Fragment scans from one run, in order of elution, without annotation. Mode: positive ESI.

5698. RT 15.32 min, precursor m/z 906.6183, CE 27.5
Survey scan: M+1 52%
146.9823 100
655.5671 61
779.5632 29
86.0968 29
633.5784 24
91.9522 21
838.6318 20
370.7039 6
755.8401 5
358.0039 5
318.7746 5
197.7851 4
244.7471 4
237.0249 4
250.1864 4

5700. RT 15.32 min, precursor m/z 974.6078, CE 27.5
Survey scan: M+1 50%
655.5649 100
146.9823 98
91.9533 73
779.5587 51
91.9480 41
86.0965 35
633.5842 34
838.6274 26
653.1397 25
469.1451 23
94.9795 21

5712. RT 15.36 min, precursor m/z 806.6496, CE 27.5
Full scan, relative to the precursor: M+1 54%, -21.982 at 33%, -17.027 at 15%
806.6504 100
184.0737 3
387.2910 2
91.9488 1
91.9550 1

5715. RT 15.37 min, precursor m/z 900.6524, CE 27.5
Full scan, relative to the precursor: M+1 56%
832.6552 100
91.9509 91
821.5381 39
320.7193 36
592.7665 35
164.8314 32
184.7752 32
65.9361 29

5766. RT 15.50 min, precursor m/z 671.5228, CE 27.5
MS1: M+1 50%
671.5250 100
91.9488 22
655.2786 14
546.0019 12
585.4504 11
564.1873 11
546.1131 10
55.9196 9
131.1511 9

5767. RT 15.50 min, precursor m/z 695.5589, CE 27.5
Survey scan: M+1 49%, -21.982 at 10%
695.5605 100
91.9528 17
465.4008 5
55.0117 4

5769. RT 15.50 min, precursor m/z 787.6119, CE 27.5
184.0739 100
86.0966 4

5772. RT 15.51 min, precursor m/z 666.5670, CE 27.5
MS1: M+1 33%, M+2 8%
91.9510 100
592.6685 20
630.8068 19
161.1256 18
366.0488 18
265.3181 17
226.0663 16
53.9796 12

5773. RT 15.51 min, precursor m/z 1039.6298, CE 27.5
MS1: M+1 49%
652.6030 100
776.5938 85
835.6693 71
91.9538 45
91.9476 25
86.0965 19
160.1944 17
451.8471 15
738.4240 14
230.8276 14
173.1122 13

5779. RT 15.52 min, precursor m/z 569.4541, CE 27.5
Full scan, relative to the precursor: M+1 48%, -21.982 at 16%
569.4563 100
91.9509 75
512.3895 28
259.1547 26
137.8252 23

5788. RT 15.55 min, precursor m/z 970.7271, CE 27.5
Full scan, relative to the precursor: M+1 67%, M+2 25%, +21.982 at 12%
361.2748 100
91.9485 89
219.1753 81
392.2952 78
91.9545 58
735.4014 55
537.2305 46
418.1884 44
589.7062 43
886.1211 40
73.0018 38
93.9580 38
69.9336 28

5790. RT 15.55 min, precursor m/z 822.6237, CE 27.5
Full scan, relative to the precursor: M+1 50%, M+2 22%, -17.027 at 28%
91.9503 100
184.0741 62
763.5710 43
146.9830 32
86.0966 32
89.9421 31
118.0899 28
467.3778 26
485.2509 26
203.9154 26
177.1481 26
384.8731 25

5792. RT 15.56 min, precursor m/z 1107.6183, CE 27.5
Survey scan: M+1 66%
652.6021 100
776.5914 80
91.9507 64
835.6664 43
146.9815 25
86.0963 22
637.3597 22
680.1437 21
290.1407 21
367.6888 19
211.2615 18
192.1022 18
116.0277 17
106.9579 16
162.9047 16

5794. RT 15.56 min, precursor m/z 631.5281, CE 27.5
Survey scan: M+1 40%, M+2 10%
91.9487 100
631.5253 85
91.9549 65
556.0369 44
264.2691 39
606.8362 38
262.2516 38
544.7501 38
77.0564 36
552.8105 34
88.9742 33
125.1307 32
89.0259 31
57.0650 27

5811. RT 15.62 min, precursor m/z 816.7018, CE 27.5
184.0740 100
185.0775 7
86.0966 3

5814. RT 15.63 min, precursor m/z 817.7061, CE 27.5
184.0739 100
185.0775 16
86.0966 3
186.0786 2

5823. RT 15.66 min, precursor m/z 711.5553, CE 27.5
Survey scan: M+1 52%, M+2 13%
711.5578 100
91.9521 69
517.4255 36
539.4073 24
253.0110 21
169.8493 19
81.9833 18

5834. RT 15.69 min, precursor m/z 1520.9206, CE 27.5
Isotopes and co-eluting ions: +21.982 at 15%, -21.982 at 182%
1213.8301 100
1017.1937 9
243.0382 8
323.1490 7
643.0945 7
105.3481 7
122.1446 7

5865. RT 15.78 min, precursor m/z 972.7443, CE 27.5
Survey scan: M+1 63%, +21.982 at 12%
613.5533 100
71.0858 98
91.9540 89
85.1016 83
653.6025 78
219.1752 68
777.6012 54
89.0598 35
298.8705 33
307.1295 33
948.5385 32
78.0738 28

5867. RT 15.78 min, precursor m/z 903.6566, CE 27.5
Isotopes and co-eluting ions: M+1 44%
652.6019 100
776.5987 54
91.9531 30
184.0741 24
86.0967 21
146.9824 18
835.6721 11
776.7106 11
63.0371 8
70.8995 7

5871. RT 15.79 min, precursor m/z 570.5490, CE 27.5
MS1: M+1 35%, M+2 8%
570.5484 100
95.0860 95
71.0859 71
57.0705 59
109.1018 58
81.0702 41
123.1174 37
69.0701 37
91.9520 35
85.1017 33
380.8669 31
89.0602 26

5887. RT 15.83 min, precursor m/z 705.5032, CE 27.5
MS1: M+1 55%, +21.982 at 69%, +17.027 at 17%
579.3600 100
91.9502 95
453.2204 93
705.4995 66
327.0794 58
71.0859 49
599.1848 27
230.1929 26
589.7090 23
109.9629 23
137.9438 22
174.9106 22

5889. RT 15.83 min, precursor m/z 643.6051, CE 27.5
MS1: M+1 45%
71.0858 100
57.0703 78
91.9491 65
85.1014 54
91.9547 43
473.2274 36
57.0341 35
365.0421 35
333.1843 34
527.2570 31
304.7529 31

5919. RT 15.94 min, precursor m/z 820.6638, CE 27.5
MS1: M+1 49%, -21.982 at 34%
820.6666 100
91.9514 8
184.0734 7
453.9670 2
355.3267 2
280.7079 1
124.0118 1
150.8828 1

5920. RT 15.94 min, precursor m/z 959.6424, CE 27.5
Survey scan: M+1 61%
640.6027 100
764.5956 71
823.6635 27
86.0969 24
146.9828 20
91.9527 18
311.7555 6
309.2778 6
84.9550 6
600.6047 5
334.0923 5
483.0686 5
634.6112 5
257.0428 5
158.8544 5
538.3875 4

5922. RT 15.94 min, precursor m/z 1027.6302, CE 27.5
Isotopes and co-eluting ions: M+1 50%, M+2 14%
764.5952 100
640.6020 99
823.6702 58
86.0966 17
91.9537 12
146.9825 11
582.5981 8
365.3323 7
84.9543 7
568.0053 7
150.1164 7
148.1383 7
227.0819 6
73.0614 6

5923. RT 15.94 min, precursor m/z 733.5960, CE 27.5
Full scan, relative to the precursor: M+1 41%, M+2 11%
733.5988 100
184.0744 41
91.9500 31
489.3924 30
267.1950 26
467.4099 20
533.4225 19
505.3878 18
299.2230 16
295.2253 14
439.3790 13
456.4478 12
197.9883 12
437.2934 11
91.9550 10
85.0624 10
72.0915 9

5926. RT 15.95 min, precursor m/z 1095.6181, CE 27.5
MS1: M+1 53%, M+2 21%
640.6042 100
764.5950 82
823.6695 40
91.9519 24
146.9824 20
86.0967 16
750.1139 9
819.4521 9
78.0707 9

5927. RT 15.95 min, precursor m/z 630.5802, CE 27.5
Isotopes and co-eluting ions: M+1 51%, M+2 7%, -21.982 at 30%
630.5820 100
262.2539 21
91.9521 20
165.9852 5
272.9475 5
67.0543 4

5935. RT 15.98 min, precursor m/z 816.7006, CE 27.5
184.0739 100
86.0967 4
185.0773 2

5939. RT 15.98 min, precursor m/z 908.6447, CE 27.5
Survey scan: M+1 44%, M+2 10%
640.6032 100
764.5941 76
91.9533 50
86.0967 31
146.9827 28
823.6585 25
299.3086 15
138.0744 13
83.0491 11

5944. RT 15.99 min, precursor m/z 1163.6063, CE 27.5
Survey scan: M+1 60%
764.5931 100
823.6681 82
640.6032 79
91.9487 30
91.9545 30
86.0965 21
146.9822 21
215.7879 17
590.5801 17

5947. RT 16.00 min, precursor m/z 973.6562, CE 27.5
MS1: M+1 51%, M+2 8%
640.5997 100
91.9530 63
764.5871 62
86.0967 22
567.9823 21
204.8021 20
455.7967 20
250.0381 19
162.8362 18

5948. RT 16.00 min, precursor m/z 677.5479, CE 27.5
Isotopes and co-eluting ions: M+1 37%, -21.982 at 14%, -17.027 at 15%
91.9518 100
677.5479 86
343.3241 35
322.1712 31
625.0765 29
124.9752 28
75.8991 24

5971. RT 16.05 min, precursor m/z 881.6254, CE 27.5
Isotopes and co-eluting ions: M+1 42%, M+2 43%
640.6014 100
764.5925 53
91.9512 43
184.0739 26
86.0967 23
146.9823 22
823.6588 16
254.7960 11
651.3602 11
326.9769 10
196.9005 10
331.8685 9

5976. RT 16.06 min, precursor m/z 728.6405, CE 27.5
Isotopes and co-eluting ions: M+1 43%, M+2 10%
91.9500 100
467.4080 51
181.8757 33
285.2454 31
561.6415 31
176.0998 30
166.9637 29
312.0970 26
104.9236 26
52.9061 25
57.0703 24

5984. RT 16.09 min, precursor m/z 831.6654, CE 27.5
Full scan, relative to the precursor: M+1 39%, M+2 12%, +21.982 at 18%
184.0739 100
185.0776 8
91.9502 7
239.0953 5
86.0967 4
167.0560 4
299.0613 3
225.0433 3
91.0581 2
240.0974 2
676.9504 2

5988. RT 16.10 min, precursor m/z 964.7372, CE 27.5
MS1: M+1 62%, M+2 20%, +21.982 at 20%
605.5524 100
91.9526 51
219.1754 23
844.7900 11
484.0170 11
118.1329 9
115.0255 9

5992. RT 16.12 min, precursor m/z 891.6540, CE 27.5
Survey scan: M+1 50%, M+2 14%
640.6026 100
764.5950 64
86.0967 23
146.9822 17
823.6698 15
84.9549 4
91.9482 3
91.9543 3
640.4932 3
600.6061 3
764.7350 2
84.9499 2
184.0734 2
618.6165 2

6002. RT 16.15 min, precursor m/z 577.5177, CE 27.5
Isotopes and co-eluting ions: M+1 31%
577.5157 100
91.9512 61
508.9455 26
153.8321 25

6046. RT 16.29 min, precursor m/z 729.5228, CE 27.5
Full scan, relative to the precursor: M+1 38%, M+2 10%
661.5403 100
439.3796 46
461.3615 40
90.9770 11
183.1755 9
91.9500 7
95.0863 6
109.1017 5
57.0702 4
671.2480 4
534.4775 3
91.9551 3
632.1624 3
344.3123 3
71.0857 3
178.9954 3

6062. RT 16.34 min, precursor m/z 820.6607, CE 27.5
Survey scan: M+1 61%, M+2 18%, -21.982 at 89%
820.6664 100
184.0745 3
91.9536 2
606.8279 1
553.3826 1
128.9030 1
294.3320 1
184.1695 1
126.1028 1

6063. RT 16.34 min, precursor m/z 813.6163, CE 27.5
184.0740 100
86.0967 4
185.0776 2

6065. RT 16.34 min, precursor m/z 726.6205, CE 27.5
439.3763 100
91.9490 98
529.5931 85
467.4071 84
610.1061 70
78.9917 66
109.1023 66
91.0219 55

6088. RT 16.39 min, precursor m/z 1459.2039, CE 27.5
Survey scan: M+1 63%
820.6664 100
535.6614 5
961.3052 5
664.1931 5

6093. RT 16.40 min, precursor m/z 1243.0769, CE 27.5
91.9528 100
662.5408 68
661.5402 53
603.5319 38
604.5389 32
646.9688 29
683.4424 26
461.3643 24
833.1923 23
227.0597 21
146.8533 20
212.7916 18

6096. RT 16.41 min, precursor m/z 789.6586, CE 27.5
184.0740 100
185.0774 14
789.6575 8
91.9498 7
86.0966 4
682.1018 3
768.0575 2
717.0786 2
561.4503 2
104.1070 2
147.0716 2

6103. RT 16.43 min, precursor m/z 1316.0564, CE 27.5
91.9528 100
676.6225 90
677.5170 63
677.6277 63
124.0534 35
521.3221 33

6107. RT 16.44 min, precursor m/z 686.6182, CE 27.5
91.9513 100
57.0704 30
466.0399 29
526.2122 27
465.0823 26
79.0794 24

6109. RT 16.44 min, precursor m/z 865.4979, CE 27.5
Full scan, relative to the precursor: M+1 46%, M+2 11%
90.9771 100
158.9649 90
91.9485 57
91.9544 38
184.0740 32
86.0967 26
89.0887 25
126.0515 24

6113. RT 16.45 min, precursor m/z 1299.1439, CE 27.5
661.5401 100
439.3802 21
461.3620 17
91.9516 9
433.3288 6
411.3472 4
489.3936 4
183.1745 3
440.3808 3
467.4100 3
152.8738 3
273.1743 2
638.6161 2
309.7647 2

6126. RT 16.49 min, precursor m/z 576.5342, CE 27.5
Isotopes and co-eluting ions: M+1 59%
91.9532 100
540.9735 38
76.3246 37
88.6782 32
162.4092 30
73.3847 28
152.9807 27
53.6114 24

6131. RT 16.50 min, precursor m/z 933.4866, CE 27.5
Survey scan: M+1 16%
91.9533 100
226.9527 86
158.9648 85
91.9481 78
201.0968 44
857.7441 42
538.5270 42
136.9494 40
468.4709 40
261.1135 39

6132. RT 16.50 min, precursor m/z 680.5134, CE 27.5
91.9519 100
60.0449 60
300.2900 51
662.6458 48
282.2826 48
644.6324 32
503.0337 28
120.9912 23
79.8988 21

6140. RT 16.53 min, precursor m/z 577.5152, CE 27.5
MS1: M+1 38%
577.5175 100
91.9527 28
303.3259 5
405.9892 5
424.2932 5
383.4658 5
203.0947 5
249.2107 5
62.0553 5
116.0582 5
232.8132 4
218.9552 4

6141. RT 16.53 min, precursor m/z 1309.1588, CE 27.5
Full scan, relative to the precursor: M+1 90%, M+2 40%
670.6132 100
661.5397 9

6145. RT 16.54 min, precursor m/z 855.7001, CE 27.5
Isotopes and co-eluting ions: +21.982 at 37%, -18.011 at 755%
184.0739 100
91.9508 20
185.0779 12
712.4769 5
263.9181 5
104.1069 4
85.8857 4
75.9572 4
224.7531 4
91.9558 4
106.1256 4
149.1298 4

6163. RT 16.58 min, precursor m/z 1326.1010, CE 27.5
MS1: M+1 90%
687.5560 100
661.5400 49
405.2992 9
461.3608 8
383.3160 7
465.3957 7
487.3738 7
439.3800 6
521.4557 5
543.4411 4
411.3493 3
183.1754 3
517.4229 3
109.1019 3
489.3863 3
433.3325 3
91.9498 2
95.0861 2

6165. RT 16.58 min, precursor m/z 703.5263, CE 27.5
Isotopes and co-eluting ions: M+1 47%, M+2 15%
91.9506 100
662.5369 76
184.0747 40
476.5752 26
415.6725 23
296.1823 21
295.7096 20
588.6783 20
253.1514 19
127.8739 19

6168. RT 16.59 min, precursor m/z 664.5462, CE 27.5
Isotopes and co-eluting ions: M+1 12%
496.2710 100
664.5448 87
495.2661 69
608.3901 43
91.9541 36
372.4306 35
348.9423 34
461.7067 34
220.0600 33
458.6804 32
56.9599 26

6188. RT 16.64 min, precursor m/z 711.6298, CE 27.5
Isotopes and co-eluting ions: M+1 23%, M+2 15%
91.9548 100
91.9490 87
522.4493 82
412.3533 70
493.4142 59
131.1593 59
114.0927 53
107.9644 52
63.9047 42

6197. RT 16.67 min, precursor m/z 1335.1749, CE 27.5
644.5972 100
713.5714 61
670.6147 31
541.4226 5
513.3894 5
411.3477 4
519.4381 4
491.4086 4
687.5506 3
433.3297 3

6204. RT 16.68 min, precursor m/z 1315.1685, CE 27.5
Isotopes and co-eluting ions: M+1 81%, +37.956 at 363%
676.6235 100
91.9516 58
661.5309 12
778.6158 11
638.1126 10
146.1333 9
157.0884 8
116.9777 8
402.3153 8
535.6857 8
261.9287 8

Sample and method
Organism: Mus musculus
Instrument: Thermo Q Exactive Orbitrap
Run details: treatment: vehicle; medium: linoleic acid-enriched diet; material: blood plasma; sample source: Plasma; diet: LA; chromatography: Reversed phase; Thermo Acclaim C30 (150 x 2.1mm,3um)
Study: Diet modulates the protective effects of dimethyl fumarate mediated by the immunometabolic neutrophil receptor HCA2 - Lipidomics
